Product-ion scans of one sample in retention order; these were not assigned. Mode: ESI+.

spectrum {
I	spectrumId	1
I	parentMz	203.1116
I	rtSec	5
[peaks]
- m/z 59.067 (4)
- m/z 82.996 (95)
- m/z 84.994 (5)
- m/z 98.091 (19)
- m/z 98.102 (4)
- m/z 100.109 (5)
- m/z 101.004 (66)
- m/z 101.949 (14)
- m/z 102.092 (3)
- m/z 117.064 (4)
- m/z 128.949 (18)
- m/z 142.969 (13)
- m/z 143.012 (19)
- m/z 143.031 (23)
- m/z 143.049 (100)
- m/z 143.085 (5)
- m/z 145.073 (5)
- m/z 161.059 (10)
- m/z 161.087 (15)
- m/z 161.959 (5)
- m/z 162.001 (10)
- m/z 162.026 (18)
- m/z 168.099 (7)
- m/z 173.102 (7)
- m/z 186.098 (17)
- m/z 187.121 (6)
- m/z 188.118 (11)
- m/z 190.029 (13)
}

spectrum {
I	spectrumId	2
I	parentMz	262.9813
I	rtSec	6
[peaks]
- m/z 82.999 (35)
- m/z 100.118 (5)
- m/z 100.973 (9)
- m/z 101.009 (47)
- m/z 101.108 (3)
- m/z 101.951 (18)
- m/z 104.993 (30)
- m/z 124.080 (5)
- m/z 142.977 (6)
- m/z 143.021 (39)
- m/z 143.056 (76)
- m/z 161.029 (7)
- m/z 161.064 (6)
- m/z 162.002 (12)
- m/z 174.902 (6)
- m/z 178.079 (11)
- m/z 179.068 (7)
- m/z 180.981 (12)
- m/z 181.016 (4)
- m/z 202.822 (4)
- m/z 203.039 (12)
- m/z 203.054 (7)
- m/z 203.077 (32)
- m/z 203.113 (58)
- m/z 218.892 (6)
- m/z 221.102 (11)
- m/z 222.062 (4)
- m/z 262.979 (100)
}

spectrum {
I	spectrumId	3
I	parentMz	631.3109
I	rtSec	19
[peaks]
- m/z 111.040 (8)
- m/z 155.063 (50)
- m/z 173.073 (56)
- m/z 199.088 (5)
- m/z 208.092 (10)
- m/z 217.098 (100)
- m/z 261.122 (13)
- m/z 309.120 (5)
- m/z 316.139 (11)
- m/z 323.156 (5)
- m/z 327.130 (9)
- m/z 345.140 (24)
- m/z 389.164 (39)
- m/z 424.184 (12)
- m/z 433.188 (86)
- m/z 477.212 (27)
- m/z 505.720 (5)
- m/z 527.735 (12)
- m/z 532.227 (5)
- m/z 539.247 (6)
- m/z 549.745 (14)
- m/z 558.752 (10)
- m/z 561.231 (15)
- m/z 587.241 (6)
- m/z 604.762 (5)
- m/z 605.253 (26)
- m/z 613.765 (21)
- m/z 622.771 (24)
}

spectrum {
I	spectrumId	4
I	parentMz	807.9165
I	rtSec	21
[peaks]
- m/z 155.070 (14)
- m/z 173.080 (10)
- m/z 208.102 (2)
- m/z 217.106 (18)
- m/z 218.112 (2)
- m/z 261.133 (7)
- m/z 316.151 (2)
- m/z 345.158 (2)
- m/z 389.181 (12)
- m/z 390.179 (3)
- m/z 424.200 (2)
- m/z 433.205 (26)
- m/z 434.209 (7)
- m/z 477.231 (9)
- m/z 478.231 (3)
- m/z 605.277 (6)
- m/z 606.281 (2)
- m/z 649.302 (14)
- m/z 650.311 (6)
- m/z 693.334 (7)
- m/z 694.333 (4)
- m/z 746.363 (2)
- m/z 790.386 (9)
- m/z 799.390 (11)
- m/z 799.857 (2)
- m/z 802.051 (3)
- m/z 802.374 (3)
- m/z 807.907 (100)
}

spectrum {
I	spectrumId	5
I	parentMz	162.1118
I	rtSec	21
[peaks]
- m/z 57.034 (14)
- m/z 58.064 (15)
- m/z 60.045 (13)
- m/z 60.081 (65)
- m/z 85.026 (56)
- m/z 88.107 (6)
- m/z 102.088 (95)
- m/z 103.036 (100)
- m/z 120.962 (60)
}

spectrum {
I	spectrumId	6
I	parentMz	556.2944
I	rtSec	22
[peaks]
- m/z 112.896 (65)
- m/z 114.893 (47)
- m/z 136.941 (40)
- m/z 155.070 (13)
- m/z 173.081 (13)
- m/z 217.104 (31)
- m/z 218.944 (14)
- m/z 261.132 (12)
- m/z 262.756 (17)
- m/z 268.835 (16)
- m/z 276.900 (17)
- m/z 278.902 (26)
- m/z 286.805 (13)
- m/z 292.875 (74)
- m/z 293.880 (23)
- m/z 294.873 (100)
- m/z 300.944 (17)
- m/z 308.848 (12)
- m/z 316.916 (14)
- m/z 360.739 (17)
- m/z 376.866 (20)
- m/z 433.204 (49)
- m/z 458.703 (41)
- m/z 458.877 (53)
- m/z 474.856 (24)
- m/z 496.105 (17)
- m/z 539.264 (44)
- m/z 556.291 (81)
}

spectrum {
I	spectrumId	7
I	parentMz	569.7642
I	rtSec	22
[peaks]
- m/z 112.896 (49)
- m/z 114.894 (51)
- m/z 136.941 (43)
- m/z 220.940 (11)
- m/z 234.912 (23)
- m/z 236.916 (17)
- m/z 268.828 (16)
- m/z 270.831 (28)
- m/z 272.825 (14)
- m/z 276.896 (14)
- m/z 291.894 (11)
- m/z 292.879 (72)
- m/z 294.871 (62)
- m/z 296.871 (34)
- m/z 310.850 (13)
- m/z 316.924 (18)
- m/z 332.890 (15)
- m/z 389.767 (14)
- m/z 466.765 (13)
- m/z 469.795 (12)
- m/z 471.160 (16)
- m/z 471.951 (12)
- m/z 472.167 (100)
- m/z 483.152 (22)
- m/z 496.895 (15)
- m/z 561.245 (25)
- m/z 566.742 (11)
- m/z 569.760 (42)
}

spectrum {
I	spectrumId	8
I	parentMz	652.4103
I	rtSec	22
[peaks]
- m/z 112.896 (21)
- m/z 114.893 (4)
- m/z 136.940 (17)
- m/z 218.943 (14)
- m/z 234.916 (11)
- m/z 268.829 (4)
- m/z 270.828 (4)
- m/z 276.903 (16)
- m/z 284.804 (5)
- m/z 292.876 (100)
- m/z 294.877 (5)
- m/z 300.944 (9)
- m/z 308.849 (14)
- m/z 316.917 (20)
- m/z 374.871 (4)
- m/z 390.855 (6)
- m/z 398.923 (6)
- m/z 401.184 (4)
- m/z 456.716 (6)
- m/z 456.882 (32)
- m/z 472.856 (48)
- m/z 480.925 (4)
- m/z 488.831 (8)
- m/z 496.903 (9)
- m/z 554.693 (14)
- m/z 554.858 (80)
- m/z 570.831 (18)
- m/z 652.401 (10)
}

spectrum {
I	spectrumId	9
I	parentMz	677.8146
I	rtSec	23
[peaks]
- m/z 112.895 (18)
- m/z 136.941 (59)
- m/z 218.940 (53)
- m/z 234.919 (47)
- m/z 284.805 (12)
- m/z 292.875 (42)
- m/z 294.872 (13)
- m/z 300.945 (41)
- m/z 301.948 (16)
- m/z 316.921 (81)
- m/z 317.924 (41)
- m/z 332.894 (20)
- m/z 333.900 (11)
- m/z 398.923 (29)
- m/z 399.925 (29)
- m/z 414.894 (17)
- m/z 415.901 (16)
- m/z 480.928 (30)
- m/z 481.761 (15)
- m/z 481.931 (43)
- m/z 496.893 (25)
- m/z 497.900 (51)
- m/z 512.872 (12)
- m/z 578.898 (29)
- m/z 579.740 (13)
- m/z 579.905 (100)
- m/z 645.151 (14)
- m/z 669.281 (30)
}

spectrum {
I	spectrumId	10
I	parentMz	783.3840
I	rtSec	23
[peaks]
- m/z 136.940 (3)
- m/z 217.106 (2)
- m/z 218.944 (2)
- m/z 234.918 (3)
- m/z 292.875 (3)
- m/z 294.877 (2)
- m/z 300.944 (1)
- m/z 308.851 (2)
- m/z 310.844 (1)
- m/z 316.927 (2)
- m/z 332.887 (2)
- m/z 334.910 (1)
- m/z 389.175 (1)
- m/z 438.032 (1)
- m/z 472.837 (1)
- m/z 488.830 (1)
- m/z 489.840 (1)
- m/z 586.806 (2)
- m/z 602.786 (2)
- m/z 649.322 (2)
- m/z 685.204 (1)
- m/z 685.236 (2)
- m/z 723.133 (4)
- m/z 723.169 (1)
- m/z 723.207 (1)
- m/z 747.202 (2)
- m/z 763.243 (2)
- m/z 783.374 (100)
}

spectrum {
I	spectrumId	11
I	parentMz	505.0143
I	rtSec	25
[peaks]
- m/z 112.895 (1)
- m/z 136.940 (1)
- m/z 151.123 (2)
- m/z 172.976 (1)
- m/z 187.100 (11)
- m/z 234.916 (1)
- m/z 267.063 (1)
- m/z 285.076 (3)
- m/z 308.848 (2)
- m/z 332.893 (1)
- m/z 395.044 (15)
- m/z 503.412 (1)
- m/z 505.014 (100)
}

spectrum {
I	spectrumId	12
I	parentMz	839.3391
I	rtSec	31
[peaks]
- m/z 425.136 (41)
- m/z 453.166 (100)
- m/z 839.339 (13)
}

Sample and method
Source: Homo sapiens
Method: reversed-phase LC-MS, positive mode, QTOF
Material: plasma
Clinical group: scleroderma with PAH
Treatment: rest
Study: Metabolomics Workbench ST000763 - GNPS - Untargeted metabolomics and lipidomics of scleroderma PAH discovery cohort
